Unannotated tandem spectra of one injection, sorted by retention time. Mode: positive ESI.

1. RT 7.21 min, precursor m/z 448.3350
```text
78.0405   70;
89.0551   197;
107.0830   67;
133.0817   999;
155.0947   86;
159.1101   62;
175.0961   139;
177.1075   470;
206.0640   60;
208.1375   65;
221.1350   60;
232.1218   60;
239.1482   93;
261.2554   83;
265.1618   71;
283.1711   227;
303.1364   65;
305.2074   58;
337.1960   126;
351.1819   59;
377.2008   59;
431.3212   63
```

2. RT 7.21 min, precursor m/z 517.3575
```text
85.0974   118;
89.0541   279;
113.1278   131;
117.0873   143;
133.0820   999;
134.0817   118;
177.1095   888;
178.1113   165;
181.1949   89;
188.0989   145;
189.1078   98;
210.1157   97;
221.1367   254;
232.1272   130;
265.1635   212;
283.1733   285;
284.1750   123;
289.1644   156;
311.2597   150;
333.1842   399;
377.2116   122;
419.2250   160
```

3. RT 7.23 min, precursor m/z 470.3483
```text
89.0545   395;
117.0869   81;
131.0681   86;
133.0816   999;
134.0903   109;
155.0944   105;
177.1087   817;
178.1114   151;
221.1376   171;
239.1489   93;
261.1055   62;
265.1646   111;
283.1711   231;
284.1744   77;
293.2103   62;
327.1981   61;
373.7182   66;
375.1947   117;
437.2295   64;
451.3650   68;
452.3671   71;
468.2921   63
```

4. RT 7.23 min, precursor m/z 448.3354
```text
89.0558   392;
95.0796   102;
117.0863   128;
124.0791   153;
131.0627   104;
133.0802   999;
163.0715   130;
177.1075   543;
221.1321   286;
239.1037   122;
241.2086   211;
283.0886   470;
289.1605   124;
333.1833   151;
337.2082   127;
375.1949   124;
413.3367   116;
414.6741   118;
415.2570   179;
419.2311   169;
437.2680   114;
445.3004   98
```

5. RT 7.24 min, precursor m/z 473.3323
```text
87.0375   197;
89.0551   423;
131.0663   112;
133.0813   999;
134.0824   137;
165.0873   105;
166.0901   142;
177.1112   710;
178.1127   126;
186.1407   108;
188.0992   103;
221.1346   350;
227.2326   101;
239.1436   123;
265.1653   113;
283.1775   223;
289.1662   183;
333.1872   155;
373.7129   124;
419.2223   131;
437.2236   102;
471.2959   119
```

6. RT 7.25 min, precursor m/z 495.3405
```text
89.0549   192;
127.1453   88;
131.0643   101;
133.0816   999;
134.0850   148;
144.0722   166;
175.0950   87;
177.1078   593;
210.1162   81;
221.1361   309;
241.2134   513;
265.1679   92;
289.1623   130;
315.2798   119;
333.1840   118;
337.2012   91;
377.2097   114;
419.2290   104;
475.2980   86;
481.2583   94;
493.2146   82;
493.3154   153
```

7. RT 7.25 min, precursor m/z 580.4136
```text
89.0558   243;
131.0655   164;
133.0820   999;
141.1577   71;
175.0952   72;
177.1088   937;
183.2044   198;
199.1249   79;
210.1120   128;
221.1334   115;
223.1496   96;
241.2115   101;
271.2596   93;
283.1708   203;
301.1375   226;
315.2847   180;
327.1998   88;
334.1978   91;
337.1027   214;
399.2741   73;
569.3168   69;
577.3394   86
```

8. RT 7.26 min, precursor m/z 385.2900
```text
89.0563   39;
105.0336   31;
105.0667   35;
127.1047   38;
131.0810   35;
153.0950   43;
157.1152   29;
159.1179   44;
164.9977   29;
183.0798   41;
193.1888   31;
227.0833   31;
227.1070   29;
233.0671   44;
254.0928   29;
302.1375   34;
303.1055   48;
303.2071   36;
321.1162   34;
337.1993   80;
383.7319   30;
385.2912   999
```

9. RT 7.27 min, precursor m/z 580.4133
```text
131.0653   235;
133.0828   999;
161.1122   185;
166.0857   171;
177.1083   871;
178.1134   288;
188.1049   232;
221.1342   367;
241.2094   311;
267.1190   227;
271.2578   142;
276.1528   199;
283.1749   158;
289.1594   165;
301.1382   503;
327.2007   162;
333.1877   190;
337.0954   172;
377.2126   179;
397.2448   152;
577.3411   134;
577.4432   136
```

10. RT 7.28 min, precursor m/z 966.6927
```text
117.0872   170;
131.0653   116;
133.0827   496;
161.1124   49;
175.0887   107;
177.1077   354;
183.2094   81;
221.1402   133;
249.1725   59;
265.1657   46;
267.1725   62;
271.2578   92;
283.1717   57;
309.1909   60;
315.2882   145;
327.2045   46;
653.3983   102;
654.3986   47;
665.4339   57;
949.6597   135;
950.6690   110;
966.6897   999
```

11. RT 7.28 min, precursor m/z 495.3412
```text
89.0552   113;
107.0637   84;
131.0591   79;
133.0811   999;
144.0705   99;
166.0856   138;
177.1096   477;
178.1084   111;
184.0707   109;
221.1360   161;
232.1254   98;
239.1463   82;
241.2120   599;
283.1701   104;
289.1617   99;
331.1718   99;
333.1857   185;
353.2059   99;
377.2100   132;
419.2253   78;
493.2189   120;
493.3041   111
```

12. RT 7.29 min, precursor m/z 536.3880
```text
89.0538   170;
125.1284   136;
127.1442   109;
133.0828   999;
175.0937   136;
177.1087   908;
178.1103   121;
219.1199   137;
221.1355   343;
239.1449   180;
241.2153   212;
265.1619   140;
271.2630   142;
283.1693   119;
289.1574   130;
315.2854   113;
327.1973   105;
337.0969   117;
337.2021   171;
353.2119   106;
355.2146   199;
377.2162   109
```

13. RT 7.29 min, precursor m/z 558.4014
```text
89.0554   380;
97.0955   157;
133.0818   999;
149.0550   278;
163.0725   290;
166.0846   104;
177.1090   897;
183.2082   176;
221.1384   247;
227.1284   202;
271.2576   119;
283.1726   249;
289.1536   124;
315.2850   148;
333.1849   98;
337.0993   146;
337.2090   105;
371.2346   398;
372.2395   124;
397.2172   102;
540.4247   98;
556.4301   106
```

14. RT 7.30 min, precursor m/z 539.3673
```text
89.0539   253;
131.0648   94;
133.0813   999;
155.0935   118;
166.0856   114;
177.1096   783;
183.2075   109;
188.0984   133;
221.1361   269;
241.2125   885;
242.2177   157;
261.1037   297;
265.1629   201;
283.1714   297;
333.1878   270;
337.2030   421;
339.2385   191;
355.2111   226;
357.2433   139;
377.2130   172;
428.2735   179;
537.2764   131
```

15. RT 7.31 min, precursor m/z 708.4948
```text
337.1006   35;
365.1334   367;
366.1400   98;
367.1427   22;
369.2597   21;
423.1987   29;
705.4818   31;
708.4926   999
```

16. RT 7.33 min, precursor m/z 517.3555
```text
85.0989   156;
89.0559   417;
127.1451   133;
133.0832   999;
144.0709   102;
177.1087   869;
178.1117   119;
188.1003   167;
199.0907   137;
221.1366   258;
232.1336   106;
239.1464   123;
261.1112   106;
275.1509   139;
283.1689   315;
289.1581   214;
333.1863   387;
334.1916   112;
375.2021   131;
377.2089   191;
391.1947   107;
515.1642   175
```

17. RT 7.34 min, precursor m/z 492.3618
```text
85.0976   97;
87.0389   118;
89.0540   507;
131.0656   86;
133.0812   999;
134.0848   167;
175.0926   121;
177.1070   815;
183.2085   88;
195.1141   102;
221.1338   357;
241.2128   89;
265.1616   145;
271.2587   150;
283.1756   370;
289.1604   96;
291.1231   103;
327.2053   91;
331.1729   91;
333.1855   140;
377.2120   126;
384.2336   123
```

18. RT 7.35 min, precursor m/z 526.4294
```text
89.0546   193;
104.1028   122;
111.1122   104;
124.9968   42;
133.0813   308;
177.1100   88;
184.0705   999;
185.0744   42;
186.0729   55;
327.1978   43;
343.1975   45;
509.4044   42;
524.3891   76
```

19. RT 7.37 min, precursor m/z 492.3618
```text
89.0553   393;
90.0607   96;
117.0880   103;
133.0832   839;
146.0898   92;
151.0945   103;
177.1103   999;
178.1097   101;
183.2062   116;
221.1342   311;
243.1444   84;
265.1619   214;
283.1786   109;
289.1585   147;
309.1874   100;
319.2253   82;
331.1918   95;
333.1884   235;
371.2262   153;
377.2139   198;
481.2548   92;
490.3797   126
```

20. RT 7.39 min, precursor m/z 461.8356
```text
89.0540   250;
133.0815   999;
134.0933   74;
144.0737   87;
164.9142   76;
177.1111   252;
245.2249   97;
277.1843   227;
279.1963   126;
315.2798   74;
317.1870   76;
319.2429   80;
327.1996   81;
331.1717   81;
333.2090   89;
375.1956   91;
433.1998   75;
441.3222   175;
459.3287   381;
459.3848   76;
460.2875   78;
460.3354   244
```

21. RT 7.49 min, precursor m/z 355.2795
```text
91.0515   73;
94.0664   72;
98.9737   56;
123.0742   73;
123.1114   93;
127.0048   55;
135.1160   89;
139.0019   62;
147.0465   97;
156.0460   63;
182.9836   74;
205.9431   78;
229.0551   59;
237.0527   79;
272.2420   67;
319.1961   59;
337.2210   55;
338.2235   135;
339.2077   88;
353.1945   89;
353.2592   152;
355.2796   999
```

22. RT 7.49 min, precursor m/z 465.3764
```text
89.0552   97;
89.0813   45;
98.0914   78;
98.9814   82;
109.0968   48;
113.0521   45;
134.0819   50;
135.1165   50;
163.1087   79;
166.0757   51;
169.0980   77;
171.1099   77;
279.1949   51;
294.3136   999;
295.3165   266;
300.2903   48;
312.3212   253;
313.3231   81;
334.2764   70;
357.2617   55;
392.2893   58;
463.3073   50
```

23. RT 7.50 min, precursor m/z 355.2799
```text
105.0318   52;
135.1182   34;
141.1201   46;
171.1078   43;
175.0316   30;
175.1084   33;
179.1381   36;
217.0865   56;
219.0160   37;
250.0756   49;
253.1248   30;
263.1259   33;
281.1063   32;
319.2052   59;
319.2593   32;
335.1946   30;
336.2065   40;
339.2182   30;
349.1593   39;
353.1838   30;
353.2583   57;
355.2790   999
```

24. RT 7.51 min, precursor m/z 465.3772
```text
89.0532   130;
95.0803   83;
133.0805   101;
147.1092   80;
149.1307   90;
155.0070   129;
159.1149   79;
173.1255   81;
177.0866   80;
177.1118   153;
183.1120   118;
199.1492   80;
207.0538   79;
227.1689   102;
245.0592   81;
283.1740   158;
294.3123   999;
295.3151   113;
312.3301   303;
321.2211   80;
371.2088   190;
463.3006   170
```

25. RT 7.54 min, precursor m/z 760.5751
```text
133.0835   114;
141.1617   42;
177.1106   191;
184.0702   999;
185.0814   48;
319.2189   64;
445.2366   50;
466.3332   42;
467.3576   51;
743.5448   63;
760.5768   281
```

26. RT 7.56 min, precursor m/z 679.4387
```text
184.0709   406;
337.1018   511;
338.1055   122;
365.1329   999;
366.1377   220;
498.3796   42;
677.4795   218;
679.4399   651
```

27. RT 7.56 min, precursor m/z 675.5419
```text
184.0698   999;
185.0737   77;
337.1025   195;
365.1342   370;
366.1364   43
```

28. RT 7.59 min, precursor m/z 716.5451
```text
89.0542   91;
89.0665   87;
103.0339   316;
133.0805   999;
147.0665   92;
147.1159   116;
171.0939   86;
173.0887   87;
177.1115   290;
179.1311   97;
184.0696   975;
195.1158   92;
207.1145   122;
219.1183   129;
221.1362   353;
329.3026   159;
503.3122   187;
523.4229   93;
699.5348   108;
700.7105   93;
701.5315   119;
716.5497   511
```

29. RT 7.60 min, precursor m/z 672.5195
```text
133.0811   100;
177.1093   52;
184.0712   999;
185.0725   55;
355.2791   388;
356.2869   119;
655.4980   53
```

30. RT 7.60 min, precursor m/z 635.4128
```text
184.0705   44;
201.1591   40;
319.2263   39;
337.1019   379;
338.1059   88;
355.2812   50;
365.1345   48;
591.3781   51;
632.4258   54;
633.4214   819;
633.5314   34;
635.4097   999
```

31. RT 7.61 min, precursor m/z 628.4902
```text
85.0962   58;
87.0378   50;
89.0541   114;
103.0356   103;
103.0698   54;
133.0812   273;
177.1124   143;
207.1191   57;
239.1472   54;
283.1684   48;
311.2580   261;
312.2571   69;
337.1030   999;
338.1048   300;
339.1105   77;
393.3470   168;
411.3617   92;
412.3691   97;
413.3688   45;
415.2498   57;
429.3740   64;
611.4683   44
```

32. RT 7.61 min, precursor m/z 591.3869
```text
104.1030   18;
107.0863   20;
151.1057   23;
184.0704   26;
199.1404   17;
233.1199   19;
277.2180   21;
295.1385   20;
337.1025   44;
337.3080   17;
349.1661   23;
355.2797   27;
356.3357   18;
381.6522   21;
412.3428   21;
439.7846   18;
532.3805   26;
535.2354   20;
588.3131   22;
589.3900   359;
589.4259   369;
591.3848   999
```

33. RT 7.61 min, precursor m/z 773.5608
```text
86.0927   65;
133.0832   203;
147.0614   57;
184.0704   999;
185.0769   108;
189.1030   57;
227.1317   55;
291.1852   57;
305.1263   55;
315.2892   54;
318.2036   73;
334.9465   53;
367.3399   61;
475.1577   59;
501.2501   58;
567.3509   54;
649.4244   58;
707.4841   146;
707.5416   64;
769.4929   169;
770.4863   70;
771.5056   63
```

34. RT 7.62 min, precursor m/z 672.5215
```text
103.0338   50;
133.0826   130;
177.1078   98;
184.0705   999;
355.2797   459;
356.2845   197;
655.4879   46
```

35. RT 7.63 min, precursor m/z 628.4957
```text
103.0352   119;
111.1115   95;
121.0773   79;
131.0677   67;
133.0807   251;
163.0951   61;
177.1105   270;
213.1571   67;
231.1714   59;
271.2003   73;
311.2523   271;
312.2552   168;
337.1026   999;
338.1053   437;
339.1133   88;
355.2824   83;
393.3528   411;
394.3532   121;
411.3603   310;
415.2602   137;
429.3724   133;
611.4703   79
```

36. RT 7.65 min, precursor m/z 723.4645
```text
89.0546   28;
133.0835   45;
141.0514   21;
177.1042   23;
184.0714   142;
227.1241   31;
337.0944   40;
355.2523   25;
355.2821   45;
365.1320   33;
413.2863   31;
595.3492   20;
604.1795   20;
663.4613   21;
720.4775   25;
721.5061   507;
723.4633   999
```

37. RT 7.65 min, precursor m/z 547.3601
```text
144.0688   43;
175.1474   40;
231.0752   41;
233.0771   74;
251.0742   49;
311.2492   59;
319.2282   56;
337.1055   312;
338.1030   92;
363.1586   46;
487.3673   87;
503.3243   51;
545.3660   999;
545.3985   899;
547.3615   621
```

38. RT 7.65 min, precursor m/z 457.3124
```text
103.0533   18;
119.0823   16;
121.0984   26;
133.0859   32;
145.0946   14;
161.0926   14;
177.1083   17;
205.0498   16;
211.0658   15;
219.1203   14;
253.0675   23;
275.1067   42;
284.2503   17;
285.1976   15;
312.2577   19;
391.3320   17;
399.3115   28;
419.3291   14;
423.3291   18;
441.3166   16;
455.3305   34;
457.3128   999
```

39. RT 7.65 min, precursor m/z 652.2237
```text
337.1025   999;
338.1047   173;
365.1354   102
```

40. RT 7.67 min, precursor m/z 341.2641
```text
96.0734   72;
105.0295   999;
116.9837   73;
121.0945   141;
139.0505   89;
139.1096   115;
145.0076   86;
161.0072   76;
161.0599   92;
163.0693   225;
164.0223   67;
175.0568   70;
177.1297   89;
205.0902   72;
207.0535   79;
232.9266   64;
237.2343   64;
248.0860   70;
251.9861   97;
312.1733   79;
339.3085   73;
341.2644   473
```

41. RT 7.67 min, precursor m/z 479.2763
```text
85.0946   71;
89.0551   440;
97.0968   71;
133.0819   999;
136.9956   363;
151.0944   95;
163.0108   55;
177.1092   309;
183.2109   59;
191.0093   206;
195.1193   113;
200.9910   265;
219.0016   954;
227.2271   50;
237.0129   68;
239.1471   115;
271.2632   92;
275.0710   50;
283.1729   402;
293.0740   98;
465.3743   196;
477.3115   49
```

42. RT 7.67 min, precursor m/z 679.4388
```text
184.0700   508;
185.0727   97;
337.1029   518;
338.1055   97;
365.1336   999;
366.1366   206;
677.4791   379;
679.4421   581
```

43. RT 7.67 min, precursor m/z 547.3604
```text
233.0798   43;
261.1046   68;
287.1555   55;
337.1015   230;
338.1002   97;
487.3569   147;
493.2982   70;
499.3443   52;
503.3218   53;
545.3672   999;
545.3915   977;
547.3577   487
```

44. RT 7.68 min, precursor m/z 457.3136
```text
99.0749   46;
107.0829   53;
121.0726   62;
143.0831   48;
164.9147   56;
187.1435   60;
201.0534   45;
213.1551   49;
217.0116   47;
217.1549   54;
221.2229   47;
239.0510   49;
275.1023   167;
275.1411   48;
327.1877   51;
337.1036   50;
340.2259   45;
376.3804   61;
399.3033   130;
441.3134   73;
455.3323   110;
457.3122   999
```

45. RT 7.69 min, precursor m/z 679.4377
```text
184.0692   434;
185.0738   90;
337.1020   508;
338.1053   55;
365.1321   999;
366.1364   152;
367.1394   58;
677.4765   308;
679.4371   376
```

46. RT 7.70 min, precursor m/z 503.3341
```text
319.1336   96;
443.3298   87;
485.3394   45;
501.2644   41;
501.3369   999;
501.3706   696;
503.3322   270
```

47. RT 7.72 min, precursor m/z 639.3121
```text
325.1950   999;
326.1990   153;
337.1019   877;
338.1048   176;
636.4182   67
```

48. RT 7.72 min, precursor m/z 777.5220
```text
355.2799   807;
356.2821   158;
389.1664   43;
445.2301   999;
446.2350   222
```

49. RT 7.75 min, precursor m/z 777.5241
```text
355.2787   822;
356.2820   194;
445.2299   999;
446.2337   205
```

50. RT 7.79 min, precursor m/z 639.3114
```text
325.1956   999;
326.1987   243;
327.1992   44;
337.1017   964;
338.1042   136
```

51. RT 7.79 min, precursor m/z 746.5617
```text
117.0867   46;
133.0820   89;
177.1060   48;
184.0700   787;
185.0741   50;
445.2288   999;
446.2368   277;
447.2319   51;
605.5475   134;
746.5701   102
```

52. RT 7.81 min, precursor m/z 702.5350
```text
89.0553   42;
133.0815   223;
177.1084   250;
183.2102   78;
184.0703   999;
221.1362   73;
265.1642   67;
271.2561   50;
311.2532   51;
340.2838   83;
355.2776   202;
356.2874   74;
357.2839   143;
369.2898   83;
410.3506   43;
415.2374   47;
503.3099   56;
525.3547   46;
633.4466   90;
634.4246   58;
685.4998   69;
686.4892   52
```

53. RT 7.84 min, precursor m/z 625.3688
```text
311.2531   214;
312.2581   96;
325.1953   231;
337.1025   999;
338.1036   128
```

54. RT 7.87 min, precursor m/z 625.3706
```text
311.2538   256;
312.2538   49;
325.1988   104;
337.1020   999;
338.1048   197;
381.3483   60;
427.3597   58
```

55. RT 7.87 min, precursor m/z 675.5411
```text
133.0811   44;
184.0700   999;
185.0738   62;
337.1003   165;
365.1331   365
```

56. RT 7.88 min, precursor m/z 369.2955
```text
93.0699   81;
95.0799   64;
121.0298   55;
123.0783   63;
160.1041   71;
186.0964   86;
189.0623   60;
190.9587   87;
210.0488   70;
213.1148   60;
217.0484   81;
224.1119   68;
239.0663   70;
241.1172   85;
250.0963   73;
265.0108   76;
299.1867   76;
311.2933   70;
338.1660   70;
351.1779   69;
354.3149   65;
369.2932   999
```

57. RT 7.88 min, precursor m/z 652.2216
```text
337.1020   999;
338.1048   212;
339.1056   45;
365.1352   169
```

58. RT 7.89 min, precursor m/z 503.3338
```text
485.3148   90;
486.3314   41;
501.3362   286;
501.3750   999;
503.3373   253
```

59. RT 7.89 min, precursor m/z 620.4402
```text
142.9322   98;
149.0584   431;
157.0948   84;
184.0653   91;
192.2141   85;
229.1863   96;
245.1105   134;
259.1999   85;
287.0535   85;
305.1189   91;
307.1485   168;
319.2271   96;
321.2345   164;
322.2446   84;
325.1918   84;
327.1437   116;
337.1062   519;
456.3568   87;
459.3361   87;
617.4003   335;
618.4008   269;
620.4386   999
```

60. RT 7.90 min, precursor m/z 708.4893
```text
154.0832   194;
172.0917   100;
184.0724   114;
190.1031   117;
337.1052   68;
355.2777   73;
356.3472   43;
365.1334   718;
366.1392   210;
369.2944   81;
398.3631   45;
492.4038   81;
510.4089   167;
511.4243   63;
528.4238   999;
529.4232   245;
530.4329   107;
546.4326   158;
547.4360   94;
705.4651   41;
708.4877   47
```

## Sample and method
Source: Homo sapiens
MS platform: maXis
Study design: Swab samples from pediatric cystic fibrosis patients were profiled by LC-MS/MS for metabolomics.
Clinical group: pediatric cystic fibrosis
Method: maXis LC-MS/MS
Project: Pediatric CF samples
Tags: Cystic fibrosis, pediatric
Repository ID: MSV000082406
